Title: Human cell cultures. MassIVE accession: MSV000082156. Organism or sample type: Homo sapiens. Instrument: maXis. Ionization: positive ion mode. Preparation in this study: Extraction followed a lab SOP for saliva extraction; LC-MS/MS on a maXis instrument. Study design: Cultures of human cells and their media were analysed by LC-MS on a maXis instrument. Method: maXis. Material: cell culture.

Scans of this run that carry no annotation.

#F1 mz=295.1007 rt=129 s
| Peak m/z | Relative intensity (%) |
| :--- | :--- |
| 123.1246 | 23 |
| 131.0487 | 28 |
| 134.0370 | 31 |
| 145.0725 | 24 |
| 176.0598 | 32 |
| 194.0878 | 27 |
| 216.9814 | 41 |
| 243.1502 | 30 |
| 263.0188 | 30 |
| 293.1866 | 100 |

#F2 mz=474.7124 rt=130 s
| Peak m/z | Relative intensity (%) |
| :--- | :--- |
| 160.0413 | 100 |
| 162.0436 | 30 |
| 176.0795 | 31 |
| 221.1213 | 45 |
| 246.1199 | 58 |
| 263.1451 | 91 |
| 272.0877 | 28 |
| 335.1055 | 36 |
| 351.1468 | 49 |
| 439.2082 | 46 |

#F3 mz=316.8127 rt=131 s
| Peak m/z | Relative intensity (%) |
| :--- | :--- |
| 115.0403 | 20 |
| 140.0715 | 23 |
| 149.0621 | 18 |
| 160.0448 | 90 |
| 176.0723 | 31 |
| 217.0641 | 19 |
| 221.1238 | 20 |
| 246.1201 | 22 |
| 263.1460 | 100 |
| 264.1430 | 20 |

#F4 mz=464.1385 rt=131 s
| Peak m/z | Relative intensity (%) |
| :--- | :--- |
| 162.0445 | 26 |
| 176.0560 | 27 |
| 205.0410 | 34 |
| 223.0682 | 29 |
| 295.0946 | 76 |
| 296.1015 | 38 |
| 317.0704 | 100 |
| 336.0972 | 27 |
| 387.0651 | 28 |
| 438.9207 | 27 |

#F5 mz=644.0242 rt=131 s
| Peak m/z | Relative intensity (%) |
| :--- | :--- |
| 181.0599 | 80 |
| 332.8479 | 80 |
| 335.0999 | 97 |
| 387.0695 | 73 |
| 432.9621 | 85 |
| 448.0609 | 71 |
| 481.0664 | 100 |
| 582.0145 | 70 |
| 602.0015 | 99 |
| 638.2067 | 79 |

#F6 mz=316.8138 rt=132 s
| Peak m/z | Relative intensity (%) |
| :--- | :--- |
| 114.0368 | 15 |
| 115.0397 | 10 |
| 140.0757 | 17 |
| 158.0784 | 13 |
| 160.0428 | 95 |
| 176.0933 | 48 |
| 217.0643 | 19 |
| 221.1221 | 17 |
| 246.1235 | 13 |
| 263.1470 | 100 |

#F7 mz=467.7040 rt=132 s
| Peak m/z | Relative intensity (%) |
| :--- | :--- |
| 110.0634 | 32 |
| 160.0428 | 100 |
| 220.0436 | 23 |
| 263.1473 | 56 |
| 295.0917 | 67 |
| 296.0853 | 22 |
| 425.1849 | 27 |
| 450.0546 | 26 |
| 458.6744 | 40 |
| 465.1256 | 27 |

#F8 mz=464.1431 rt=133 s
| Peak m/z | Relative intensity (%) |
| :--- | :--- |
| 160.0434 | 56 |
| 198.0419 | 39 |
| 203.0176 | 27 |
| 295.0878 | 41 |
| 296.0954 | 30 |
| 317.0805 | 100 |
| 335.0963 | 28 |
| 345.0591 | 28 |
| 382.9729 | 26 |
| 395.2182 | 29 |

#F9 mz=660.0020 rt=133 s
| Peak m/z | Relative intensity (%) |
| :--- | :--- |
| 159.0610 | 10 |
| 176.0511 | 12 |
| 295.0567 | 25 |
| 295.0908 | 100 |
| 296.0980 | 33 |
| 309.1527 | 10 |
| 404.2041 | 11 |
| 442.1467 | 20 |
| 443.1480 | 11 |
| 488.0799 | 9 |

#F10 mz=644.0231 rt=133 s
| Peak m/z | Relative intensity (%) |
| :--- | :--- |
| 269.1409 | 24 |
| 295.0793 | 13 |
| 296.1094 | 27 |
| 297.0924 | 14 |
| 442.1425 | 23 |
| 498.1397 | 14 |
| 543.7935 | 13 |
| 570.0367 | 12 |
| 577.1709 | 12 |
| 644.0206 | 100 |

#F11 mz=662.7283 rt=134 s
| Peak m/z | Relative intensity (%) |
| :--- | :--- |
| 176.0573 | 20 |
| 241.0979 | 11 |
| 295.0970 | 100 |
| 296.0904 | 19 |
| 313.1025 | 31 |
| 442.1463 | 27 |
| 464.1264 | 19 |
| 584.1024 | 12 |
| 621.8837 | 10 |
| 622.0536 | 12 |

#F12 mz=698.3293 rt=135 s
| Peak m/z | Relative intensity (%) |
| :--- | :--- |
| 264.1541 | 36 |
| 601.0333 | 27 |
| 622.0292 | 100 |
| 635.3740 | 27 |
| 645.6511 | 32 |
| 658.8123 | 31 |
| 668.6477 | 69 |
| 669.2804 | 32 |
| 679.3301 | 28 |
| 693.3018 | 29 |

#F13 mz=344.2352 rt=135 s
| Peak m/z | Relative intensity (%) |
| :--- | :--- |
| 89.0576 | 11 |
| 130.0647 | 14 |
| 133.0878 | 27 |
| 177.1127 | 11 |
| 217.0636 | 15 |
| 222.1377 | 11 |
| 263.0999 | 12 |
| 273.0247 | 12 |
| 327.2014 | 100 |
| 328.2031 | 25 |

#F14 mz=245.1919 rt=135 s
| Peak m/z | Relative intensity (%) |
| :--- | :--- |
| 86.0953 | 69 |
| 187.0852 | 85 |
| 198.1491 | 100 |
| 224.0478 | 60 |
| 226.1379 | 54 |

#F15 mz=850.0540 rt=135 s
| Peak m/z | Relative intensity (%) |
| :--- | :--- |
| 245.9263 | 10 |
| 248.9210 | 10 |
| 356.2174 | 11 |
| 549.0588 | 11 |
| 563.9589 | 18 |
| 583.9623 | 19 |
| 695.9833 | 10 |
| 808.0021 | 100 |
| 809.0147 | 14 |
| 850.0561 | 26 |

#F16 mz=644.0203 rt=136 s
| Peak m/z | Relative intensity (%) |
| :--- | :--- |
| 176.0636 | 9 |
| 263.1566 | 12 |
| 281.1250 | 14 |
| 295.0978 | 8 |
| 355.1561 | 11 |
| 497.8920 | 11 |
| 502.9921 | 9 |
| 542.6940 | 11 |
| 640.4119 | 12 |
| 644.0190 | 100 |

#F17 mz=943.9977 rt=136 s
| Peak m/z | Relative intensity (%) |
| :--- | :--- |
| 121.0288 | 39 |
| 169.0790 | 26 |
| 261.1276 | 29 |
| 460.9600 | 23 |
| 488.7444 | 25 |
| 622.0060 | 22 |
| 644.0367 | 23 |
| 676.7377 | 24 |
| 713.9547 | 38 |
| 943.9922 | 100 |

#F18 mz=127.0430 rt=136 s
| Peak m/z | Relative intensity (%) |
| :--- | :--- |
| 85.1144 | 3 |
| 99.0008 | 12 |
| 127.0398 | 100 |

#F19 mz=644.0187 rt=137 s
| Peak m/z | Relative intensity (%) |
| :--- | :--- |
| 151.0385 | 100 |
| 246.1230 | 95 |
| 252.9287 | 59 |
| 260.1109 | 91 |
| 295.0688 | 85 |
| 352.0534 | 79 |
| 422.0864 | 85 |
| 444.0110 | 58 |
| 482.7267 | 74 |
| 520.8080 | 64 |

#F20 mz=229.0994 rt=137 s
| Peak m/z | Relative intensity (%) |
| :--- | :--- |
| 146.0569 | 9 |
| 151.0692 | 4 |
| 175.1496 | 10 |
| 183.0951 | 56 |
| 184.1007 | 11 |
| 195.0547 | 4 |
| 229.0997 | 100 |

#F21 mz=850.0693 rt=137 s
| Peak m/z | Relative intensity (%) |
| :--- | :--- |
| 317.9311 | 17 |
| 321.1340 | 24 |
| 431.9576 | 18 |
| 453.9140 | 15 |
| 563.9697 | 22 |
| 676.0096 | 31 |
| 749.1981 | 19 |
| 775.9501 | 16 |
| 808.0096 | 100 |
| 809.0503 | 19 |

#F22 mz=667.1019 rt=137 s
| Peak m/z | Relative intensity (%) |
| :--- | :--- |
| 169.0119 | 16 |
| 186.0814 | 14 |
| 186.9674 | 14 |
| 286.1493 | 14 |
| 377.1479 | 13 |
| 540.0074 | 12 |
| 553.5679 | 12 |
| 621.7228 | 12 |
| 622.0266 | 100 |
| 630.0848 | 12 |

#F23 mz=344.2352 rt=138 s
| Peak m/z | Relative intensity (%) |
| :--- | :--- |
| 89.0631 | 7 |
| 133.0839 | 40 |
| 134.0885 | 12 |
| 169.0849 | 12 |
| 174.0864 | 10 |
| 221.1333 | 20 |
| 327.1996 | 100 |
| 327.2503 | 8 |
| 327.3035 | 8 |
| 328.2008 | 30 |

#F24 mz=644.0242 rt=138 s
| Peak m/z | Relative intensity (%) |
| :--- | :--- |
| 156.0863 | 68 |
| 271.0354 | 65 |
| 311.0450 | 65 |
| 344.1297 | 75 |
| 349.9316 | 80 |
| 354.8871 | 56 |
| 488.0423 | 59 |
| 533.2266 | 100 |
| 573.9730 | 60 |
| 628.0920 | 88 |

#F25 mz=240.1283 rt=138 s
| Peak m/z | Relative intensity (%) |
| :--- | :--- |
| 126.0555 | 18 |
| 138.0544 | 8 |
| 153.0903 | 10 |
| 164.8304 | 6 |
| 176.0997 | 9 |
| 181.0839 | 26 |
| 194.1151 | 100 |
| 195.1242 | 9 |
| 216.0368 | 9 |
| 222.1117 | 15 |

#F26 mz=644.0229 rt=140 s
| Peak m/z | Relative intensity (%) |
| :--- | :--- |
| 288.0364 | 16 |
| 293.0113 | 15 |
| 314.9945 | 15 |
| 409.8342 | 23 |
| 505.9435 | 19 |
| 522.8776 | 16 |
| 552.9498 | 21 |
| 635.9340 | 15 |
| 640.9930 | 15 |
| 644.0178 | 100 |

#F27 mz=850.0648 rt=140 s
| Peak m/z | Relative intensity (%) |
| :--- | :--- |
| 227.9152 | 12 |
| 245.9356 | 14 |
| 293.0239 | 20 |
| 313.1129 | 13 |
| 498.2064 | 14 |
| 543.9828 | 12 |
| 635.9544 | 12 |
| 807.9949 | 100 |
| 809.0125 | 21 |
| 850.0591 | 37 |

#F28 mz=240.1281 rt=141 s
| Peak m/z | Relative intensity (%) |
| :--- | :--- |
| 131.0861 | 6 |
| 180.0967 | 4 |
| 194.1202 | 100 |
| 194.2491 | 5 |
| 195.1202 | 20 |
| 198.1007 | 5 |
| 205.1899 | 7 |

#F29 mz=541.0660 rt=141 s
| Peak m/z | Relative intensity (%) |
| :--- | :--- |
| 156.0143 | 42 |
| 177.9722 | 10 |
| 268.1560 | 8 |
| 271.0317 | 100 |
| 271.9334 | 7 |
| 272.0331 | 22 |
| 273.0319 | 9 |
| 317.7952 | 7 |
| 349.1556 | 6 |
| 507.9706 | 9 |

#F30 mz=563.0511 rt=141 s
| Peak m/z | Relative intensity (%) |
| :--- | :--- |
| 291.1236 | 22 |
| 291.1634 | 32 |
| 292.9995 | 86 |
| 293.0182 | 100 |
| 294.0288 | 42 |
| 295.0183 | 24 |
| 344.9908 | 17 |
| 413.9550 | 23 |
| 428.8796 | 28 |
| 560.2806 | 17 |
